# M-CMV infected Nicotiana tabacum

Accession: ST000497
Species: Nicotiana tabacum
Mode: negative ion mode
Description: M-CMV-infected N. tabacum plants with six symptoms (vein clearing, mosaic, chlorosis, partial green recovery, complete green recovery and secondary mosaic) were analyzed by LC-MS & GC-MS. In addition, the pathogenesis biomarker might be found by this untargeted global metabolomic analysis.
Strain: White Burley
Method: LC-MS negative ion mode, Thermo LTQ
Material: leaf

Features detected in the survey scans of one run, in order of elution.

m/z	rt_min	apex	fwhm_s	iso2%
782.6	6.01	8.1e2	4	-
699.6	6.02	3.9e3	7	-
409.4	6.02	3.6e3	2	-
636.9	6.02	3.3e3	4	-
431.5	6.02	3.2e3	3	-
943.0	6.02	3.1e3	6	-
983.7	6.02	1.2e3	6	-
221.3	6.02	1.1e3	4	-
980.5	6.02	1.0e3	3	-
982.6	6.02	8.0e2	3	-
425.5	6.03	1.4e3	11	-
903.6	6.03	9.8e2	4	-
687.1	6.03	9.0e2	3	-
893.1	6.04	1.8e3	12	-
126.1	6.04	1.4e3	11	-
904.1	6.04	1.4e3	3	-
691.6	6.04	1.1e3	5	-
507.2	6.04	8.9e2	5	-
349.6	6.04	2.3e3	3	-
90.0	6.04	1.6e3	3	-
200.2	6.04	1.3e3	20	-
292.7	6.04	1.1e3	4	-
215.1	6.04	1.0e3	4	-
120.2	6.04	1.0e3	2	-
894.5	6.04	7.5e2	6	-
955.5	6.05	3.9e3	10	-
567.6	6.05	2.3e3	5	-
144.2	6.05	2.1e3	2	-
521.6	6.05	1.6e3	12	-
583.7	6.05	1.5e3	4	-
270.5	6.05	1.5e3	4	-
250.4	6.05	1.5e3	4	-
235.3	6.05	1.2e3	19	-
958.4	6.05	1.1e3	3	-
679.8	6.05	1.1e3	12	-
862.2	6.05	1.1e3	5	-
211.3	6.05	1.0e3	6	-
132.1	6.05	8.0e2	11	-
415.3	6.06	2.8e3	4	-
943.4	6.06	2.2e3	1	-
